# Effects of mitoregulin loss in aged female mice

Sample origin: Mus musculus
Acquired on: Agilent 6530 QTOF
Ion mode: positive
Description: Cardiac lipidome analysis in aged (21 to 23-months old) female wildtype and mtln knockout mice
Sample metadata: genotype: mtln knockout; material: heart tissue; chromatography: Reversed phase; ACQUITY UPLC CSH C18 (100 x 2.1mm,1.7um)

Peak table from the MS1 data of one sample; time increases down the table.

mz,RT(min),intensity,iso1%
904.549,0.87,4.5e3,52
528.375,0.87,4.4e3,-
329.063,0.87,3.6e3,-
309.538,0.87,3.5e3,-
765.416,0.87,3.3e3,-
333.164,0.87,3.2e3,-
149.071,0.87,2.8e3,-
558.380,0.87,2.5e3,-
402.285,0.87,2.3e3,-
876.499,0.87,2.2e3,-
307.215,0.87,2.2e3,-
472.257,0.87,2.1e3,-
198.149,0.87,2.0e3,-
127.015,0.87,1.8e3,-
295.193,0.88,2.3e4,-
207.057,0.88,1.6e4,15
781.389,0.88,9.6e3,42
366.255,0.88,9.5e3,-
379.229,0.88,6.3e3,45
342.876,0.88,5.9e3,-
332.240,0.88,2.6e3,-
296.182,0.88,2.5e3,-
264.707,0.88,2.0e3,-
618.314,0.88,2.0e3,-
476.312,0.88,1.9e3,-
838.543,0.90,2.2e4,50
399.593,0.90,1.4e4,-
611.391,0.90,1.3e4,38
549.378,0.90,8.1e3,-
612.242,0.90,7.5e3,31
428.229,0.90,7.4e3,-
288.217,0.90,6.3e3,-
515.346,0.90,5.6e3,-
295.531,0.90,5.4e3,-
405.795,0.90,5.0e3,-
263.686,0.90,4.6e3,-
887.475,0.90,3.8e3,59
263.937,0.90,3.4e3,-
251.116,0.90,3.0e3,-
308.135,0.90,2.9e3,-
476.304,0.90,2.1e3,-
391.010,0.90,1.9e3,-
337.574,0.90,1.8e3,-
468.199,0.91,1.7e4,-
388.244,0.91,1.1e4,-
421.274,0.91,7.4e3,-
452.231,0.91,6.4e3,-
280.189,0.91,6.2e3,43
1195.756,0.91,5.9e3,74
306.208,0.91,4.6e3,-
373.224,0.91,4.5e3,-
256.197,0.91,4.3e3,-
444.745,0.91,2.3e3,-
422.263,0.91,1.9e3,-
288.283,0.91,1.8e3,-
483.338,0.91,1.8e3,-
469.329,0.92,6.5e3,-
237.105,0.92,4.0e3,-
670.407,0.92,4.0e3,73
433.260,0.92,3.0e3,-
397.242,0.92,2.7e3,-
596.269,0.92,2.5e3,-
466.274,0.92,2.4e3,-
159.065,0.92,2.3e3,-
362.239,0.92,2.3e3,-
576.370,0.93,1.2e4,68
277.105,0.93,9.1e3,-
471.187,0.93,5.4e3,-
533.367,0.93,3.9e3,64
216.193,0.93,3.9e3,-
283.167,0.93,3.8e3,-
232.158,0.93,3.3e3,-
470.326,0.93,3.0e3,-
274.193,0.93,2.8e3,-
334.233,0.93,2.4e3,-
484.826,0.93,2.2e3,-
755.433,0.93,2.1e3,-
785.481,0.93,2.0e3,-
112.086,0.93,1.9e3,-
282.146,0.94,1.1e4,-
403.931,0.94,1.1e4,93
314.231,0.94,8.8e3,-
257.683,0.94,6.8e3,-
399.927,0.94,5.9e3,-
384.584,0.94,5.8e3,-
581.379,0.94,5.0e3,37
394.241,0.94,4.2e3,-
200.164,0.94,3.6e3,-
406.293,0.94,3.3e3,-
423.261,0.94,3.1e3,-
295.107,0.94,2.7e3,-
467.268,0.94,2.7e3,-
313.227,0.94,2.6e3,-
378.225,0.94,2.5e3,-
881.551,0.94,2.3e3,-
341.247,0.94,2.0e3,-
469.814,0.94,1.7e3,-
625.440,0.95,7.6e3,44
376.266,0.95,4.7e3,-
235.172,0.95,4.3e3,-
